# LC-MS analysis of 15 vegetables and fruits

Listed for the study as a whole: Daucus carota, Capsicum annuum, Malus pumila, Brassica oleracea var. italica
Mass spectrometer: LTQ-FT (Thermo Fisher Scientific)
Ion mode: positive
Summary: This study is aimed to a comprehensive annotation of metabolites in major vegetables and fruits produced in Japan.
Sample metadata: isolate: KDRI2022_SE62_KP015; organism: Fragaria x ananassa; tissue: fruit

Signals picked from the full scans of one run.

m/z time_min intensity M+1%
839.162 6.72 7.4e3 -
845.084 6.78 4.7e3 -
367.123 6.83 5.5e3 -
205.071 6.83 4.8e3 -
324.206 6.96 3.6e4 -
243.086 7.16 2.2e3 -
962.244 7.22 9.6e3 -
274.006 7.28 5.7e3 -
674.484 7.38 1.2e4 -
1120.598 7.44 8.3e3 -
235.169 7.44 3.6e3 -
967.416 7.52 8.8e3 -
846.060 7.52 6.0e3 -
392.287 7.52 5.4e3 -
287.221 7.65 6.6e3 -
612.645 7.72 1.4e4 -
279.158 7.99 4.1e3 -
437.344 8.10 5.4e3 -
176.013 8.17 5.3e3 -
535.347 8.17 4.5e3 -
195.087 8.49 1.1e4 -
266.233 8.49 4.0e3 -
436.341 8.56 1.7e4 -
325.210 8.56 8.8e3 -
1120.602 8.56 6.3e3 -
751.773 8.56 4.9e3 -
846.080 8.75 4.0e3 -
560.322 8.75 3.9e3 -
252.216 8.81 3.5e3 -
749.427 8.81 2.5e3 -
674.061 8.93 2.8e3 -
294.263 8.99 9.7e3 -
204.086 8.99 4.3e3 -
176.971 9.04 1.7e3 -
327.985 9.72 7.1e4 -
174.024 10.06 7.8e4 -
249.206 10.36 1.5e4 -
195.087 10.43 1.0e4 -
391.284 10.43 1.0e4 -
324.206 10.60 3.2e4 -
227.982 10.60 9.1e3 -
198.185 10.60 8.8e3 -
294.461 10.65 1.5e4 -
556.846 10.72 2.3e4 -
164.073 10.72 1.9e4 -
369.952 10.85 8.3e4 -
453.914 10.85 7.7e4 -
621.835 10.85 7.6e4 -
537.875 10.85 7.0e4 -
285.991 10.85 6.5e4 -
539.874 10.85 3.4e4 -
442.795 10.93 8.1e4 -
780.637 10.93 7.6e4 -
864.601 10.93 7.2e4 -
358.833 10.93 5.4e4 -
274.873 10.93 5.1e4 -
287.161 10.93 4.3e4 -
948.560 10.93 3.8e4 -
429.240 11.09 4.0e4 -
920.555 11.16 6.9e4 -
1131.466 11.16 6.2e4 -
168.930 11.24 5.9e4 -
567.834 11.29 4.6e4 -
749.422 11.36 6.0e4 -
846.318 12.59 6.8e4 -
295.102 12.83 7.6e4 -
594.224 12.99 7.4e4 -
448.174 12.99 6.9e4 -
846.297 13.03 7.1e4 -
991.342 13.08 6.3e4 -
365.104 13.08 6.2e4 -
433.174 13.08 5.5e4 -
426.160 13.12 6.5e4 -
1124.102 13.17 5.7e4 -
364.070 13.22 6.7e4 -
839.159 13.22 6.7e4 -
472.167 13.22 6.2e4 -
1009.349 13.22 5.9e4 -
448.163 13.40 4.3e4 -
503.160 13.44 5.8e4 -
1044.382 13.49 7.1e4 -
594.231 13.49 5.3e4 -
462.181 13.49 4.7e4 -
279.047 13.49 4.7e4 -
638.225 13.49 3.4e4 -
550.234 13.49 2.9e4 -
1066.310 13.49 2.8e4 -
900.202 13.55 4.7e4 -
428.035 13.60 8.1e4 -
964.282 13.60 4.6e4 -
370.082 13.60 3.4e4 -
875.769 13.60 2.5e4 -
193.070 13.65 6.6e4 -
476.187 13.65 5.1e4 -
704.213 13.65 5.0e4 58
884.255 13.70 7.1e4 -
1054.311 13.70 5.5e4 80
448.167 13.70 5.0e4 -
547.144 13.70 2.4e4 -
255.097 13.76 8.5e4 -
263.016 13.76 8.4e4 -
784.223 13.76 4.8e4 -
875.265 13.76 4.6e4 -
533.152 13.76 3.8e4 -
576.098 13.83 6.9e4 -
571.236 13.83 5.8e4 -
577.104 13.83 4.5e4 -
219.027 13.83 3.4e4 -
839.164 14.08 5.5e4 -
966.136 14.08 5.3e4 -
750.979 14.23 4.1e4 -
428.038 14.23 4.0e4 -
551.212 14.36 5.8e4 -
249.206 14.36 2.1e4 -
251.069 14.41 3.5e4 -
685.160 14.47 7.0e4 -
383.078 14.53 6.9e4 -
509.113 14.53 2.5e4 -
423.089 14.53 2.4e4 -
318.129 14.53 1.8e4 -
219.026 14.59 2.5e4 -
622.165 14.65 7.9e4 -
280.048 14.65 7.7e4 -
388.181 14.65 2.2e4 -
402.160 14.65 1.4e4 -
432.170 14.69 4.6e4 -
344.090 14.69 4.2e4 -
541.140 14.69 3.4e4 -
489.192 14.69 3.1e4 -
738.154 14.69 2.6e4 -
883.258 14.69 1.5e4 -
783.215 14.73 3.5e4 -
370.083 14.73 2.2e4 -
448.166 14.73 2.1e4 -
531.063 14.78 6.7e4 24
365.105 14.78 4.0e4 -
712.199 14.78 3.8e4 -
369.010 14.78 3.1e4 -
476.188 14.78 2.4e4 -
343.123 14.78 1.8e4 -
397.055 14.85 2.3e4 -
241.155 14.85 2.2e4 -
515.043 14.85 1.4e4 -
637.152 14.92 3.1e4 -
704.215 14.92 2.7e4 -
931.185 14.97 6.4e4 -
427.016 14.97 6.0e4 -
664.228 14.97 5.5e4 -
687.172 14.97 4.3e4 -
150.058 14.97 3.9e4 -
557.120 14.97 2.8e4 -
707.223 14.97 2.0e4 -
725.217 14.97 1.8e4 -
751.132 15.01 8.3e4 -
573.106 15.01 5.6e4 -
522.203 15.01 5.0e4 -
704.221 15.01 2.8e4 -
279.048 15.01 1.3e4 -
588.060 15.06 6.2e4 -
342.085 15.06 5.4e4 -
666.241 15.06 4.8e4 -
329.007 15.06 2.4e4 -
552.176 15.06 2.0e4 -
245.077 15.12 2.4e4 -
599.057 15.18 7.3e4 -
649.217 15.18 6.1e4 -
402.087 15.26 5.4e4 -
428.037 15.26 4.5e4 -
615.031 15.26 2.2e4 -
325.087 15.26 1.6e4 -
748.642 15.33 5.8e4 -
404.034 15.33 5.5e4 -
440.981 15.33 3.7e4 -
308.021 15.33 3.6e4 -
342.138 15.33 3.3e4 -
363.068 15.33 1.7e4 -
393.042 15.43 8.3e4 -
500.048 15.43 5.4e4 -
632.009 15.43 5.0e4 54
215.016 15.43 3.4e4 -
841.131 15.43 2.1e4 -
439.982 15.49 5.6e4 -
282.081 15.49 4.1e4 -
291.010 15.54 2.8e4 -
612.645 15.60 6.6e4 -
225.060 15.60 4.0e4 -
175.024 15.60 3.7e4 -
373.116 15.60 2.9e4 -
147.029 15.68 2.7e4 -
959.670 15.75 3.5e4 -
745.540 15.75 2.4e4 -
195.087 15.75 1.6e4 -
843.096 15.81 6.5e4 -
610.566 15.81 4.3e4 -
839.157 15.81 3.0e4 -
1120.596 15.81 2.5e4 -
216.050 15.81 2.1e4 -
238.092 15.87 7.6e4 -
324.206 15.87 4.0e4 -
959.679 15.87 3.2e4 -
751.771 15.87 2.8e4 -
962.242 15.94 4.1e4 -
749.423 15.94 2.3e4 -
211.064 16.01 3.6e4 -
613.691 16.08 2.9e4 -
847.066 16.15 2.7e4 -
615.039 16.23 2.1e4 -
621.043 16.36 1.6e4 -
620.046 16.43 1.6e4 -
475.176 16.58 3.9e4 -
846.071 16.64 2.2e4 -
245.077 16.64 1.4e4 -
522.199 16.71 1.4e4 -
751.135 16.85 3.0e4 -
588.062 16.85 2.3e4 -
633.001 16.85 1.1e4 -
959.668 16.91 2.5e4 -
723.191 16.91 2.2e4 -
839.167 16.91 1.9e4 -
460.202 17.14 2.4e4 -
664.226 17.28 2.5e4 -
309.093 17.35 1.3e4 -
615.038 17.52 1.1e4 -
287.980 17.67 1.5e4 -
621.051 17.67 1.2e4 -
325.210 17.67 1.0e4 -
543.132 17.67 6.7e3 -
238.070 17.67 5.2e3 -
248.058 17.81 3.0e4 -
198.185 17.81 1.4e4 -
172.169 17.81 7.8e3 -
685.159 17.88 1.8e4 -
552.179 17.88 9.1e3 -
198.097 17.88 8.8e3 -
702.266 17.96 2.1e4 -
249.206 17.96 1.6e4 -
568.018 17.96 1.2e4 -
843.097 18.05 3.6e4 -
329.006 18.05 1.6e4 -
177.039 18.13 3.8e4 -
967.425 18.13 1.9e4 -
847.065 18.13 1.7e4 -
1382.073 18.13 1.3e4 -
218.065 18.13 1.1e4 -
289.092 18.13 8.7e3 -
259.092 18.28 4.8e4 -
664.229 18.36 2.1e4 -
673.220 18.43 5.0e4 -
704.220 18.43 2.4e4 -
1124.113 18.43 1.7e4 -
931.181 18.43 1.6e4 -
573.106 18.43 1.3e4 -
322.076 18.50 5.5e4 -
615.038 18.50 1.5e4 -
365.105 18.58 2.8e4 -
231.994 18.58 8.7e3 -
284.098 18.66 2.1e4 -
615.789 18.66 1.8e4 -
649.221 18.66 1.8e4 -
962.246 18.87 2.3e4 -
611.605 18.87 1.4e4 -
676.601 18.87 1.2e4 -
294.262 18.87 7.7e3 -
561.195 18.94 1.2e4 -
391.286 19.01 9.7e3 -
397.055 19.24 1.1e4 -
707.212 19.24 9.8e3 -
573.100 19.33 1.0e4 -
607.072 19.33 8.0e3 -
1382.132 19.41 1.1e4 -
673.638 19.62 1.2e4 -
172.169 19.62 1.0e4 -
383.075 19.62 7.8e3 -
649.214 19.69 1.4e4 -
843.100 19.77 2.8e4 -
325.210 19.77 1.2e4 -
388.180 19.77 1.2e4 -
674.062 19.93 9.0e3 -
1124.131 19.98 1.4e4 -
686.249 20.03 7.7e4 29
522.202 20.03 7.0e4 19
256.081 20.03 3.5e4 -
527.156 20.03 2.5e4 -
436.340 20.03 1.2e4 -
244.092 20.09 2.2e4 -
751.122 20.09 1.2e4 -
675.749 20.17 4.5e4 -
670.712 20.17 1.5e4 -
297.083 20.17 1.1e4 -
525.200 20.25 4.2e4 -
145.049 20.25 4.2e4 -
622.217 20.32 7.1e4 -
962.237 20.32 2.1e4 -
198.097 20.32 2.1e4 -
362.143 20.32 1.2e4 -
426.009 20.32 1.2e4 -
649.225 20.32 1.1e4 -
289.091 20.38 1.3e4 -
163.060 20.45 6.3e4 -
964.823 20.56 7.8e4 -
967.412 20.56 6.2e4 -
1120.615 20.56 5.4e4 -
846.068 20.56 4.8e4 -
847.060 20.56 3.9e4 -
676.595 20.56 3.5e4 -
615.789 20.63 6.6e4 -
372.113 20.63 5.8e4 -
610.568 20.63 4.7e4 -
611.605 20.63 4.2e4 -
427.015 20.63 2.8e4 -
675.326 20.63 2.8e4 -
959.680 20.70 6.7e4 -
751.768 20.70 4.5e4 -
238.092 20.76 7.7e4 -
308.021 20.76 2.8e4 -
182.081 20.83 8.5e4 -
440.982 20.90 2.1e4 -
524.195 21.05 5.7e4 -
324.128 21.05 4.1e4 -
649.218 21.05 3.4e4 -
619.043 21.05 3.1e4 -
675.334 21.05 1.2e4 -
381.079 21.13 4.9e4 -
280.048 21.13 3.3e4 -
588.057 21.21 1.6e4 -
534.165 21.29 5.1e4 -
379.134 21.29 4.8e4 -
555.093 21.29 3.4e4 -
235.128 21.38 3.9e4 -
319.065 21.47 3.2e4 -
474.217 21.67 4.9e4 -
319.113 21.67 3.6e4 -
171.076 21.67 2.2e4 -
401.117 21.67 1.2e4 -
259.092 21.72 7.0e4 -
1120.604 21.72 1.7e4 -
967.412 21.79 2.2e4 -
228.027 21.79 1.8e4 -
307.102 21.89 9.9e3 -
522.383 21.97 8.9e3 -
172.169 22.05 8.7e3 -
198.097 22.12 1.2e4 -
344.091 22.19 1.1e4 -
475.218 22.19 7.7e3 -
361.153 22.25 9.3e3 -
385.089 22.31 5.4e3 -
238.070 22.39 6.8e3 -
561.197 22.48 9.7e3 -
675.339 22.57 8.6e3 -
326.116 22.65 1.2e4 -
365.105 22.72 1.5e4 -
535.347 22.78 7.3e3 -
534.165 23.03 3.6e4 -
650.215 23.03 6.6e3 -
426.008 23.11 1.6e4 -
436.341 23.11 1.1e4 -
477.086 23.21 4.8e4 -
210.061 23.21 3.0e4 -
437.972 23.21 2.7e4 -
438.978 23.21 1.4e4 -
409.020 23.21 1.3e4 -
175.023 23.21 1.3e4 -
750.987 23.21 1.2e4 -
230.990 23.29 1.8e4 -
610.567 23.29 1.2e4 -
207.159 23.29 6.2e3 -
310.149 23.46 1.9e4 -
427.015 23.46 1.3e4 -
284.098 23.58 4.7e4 -
286.093 23.65 1.3e4 -
298.185 23.65 1.2e4 -
325.211 23.65 9.8e3 -
245.076 23.72 4.5e4 -
420.149 23.72 3.7e4 -
289.055 23.72 3.2e4 -
249.206 23.72 1.7e4 -
248.058 23.87 6.1e4 -
235.129 23.87 4.9e4 -
437.120 23.91 2.1e4 -
750.985 23.91 1.8e4 -
847.073 23.91 1.6e4 -
898.337 23.95 7.5e4 -
324.128 23.95 3.1e4 -
385.226 23.95 2.6e4 -
228.027 23.95 1.7e4 -
843.097 23.99 4.8e4 -
312.165 23.99 3.9e4 -
962.242 23.99 3.5e4 -
1120.618 23.99 2.6e4 -
522.379 23.99 2.6e4 -
782.251 23.99 2.1e4 -
611.947 23.99 1.0e4 -
132.102 24.05 5.2e4 -
959.678 24.05 3.3e4 -
778.283 24.05 3.1e4 -
614.173 24.05 2.6e4 -
173.128 24.05 2.5e4 -
380.301 24.05 2.1e4 -
611.605 24.05 2.0e4 -
576.250 24.10 8.0e4 -
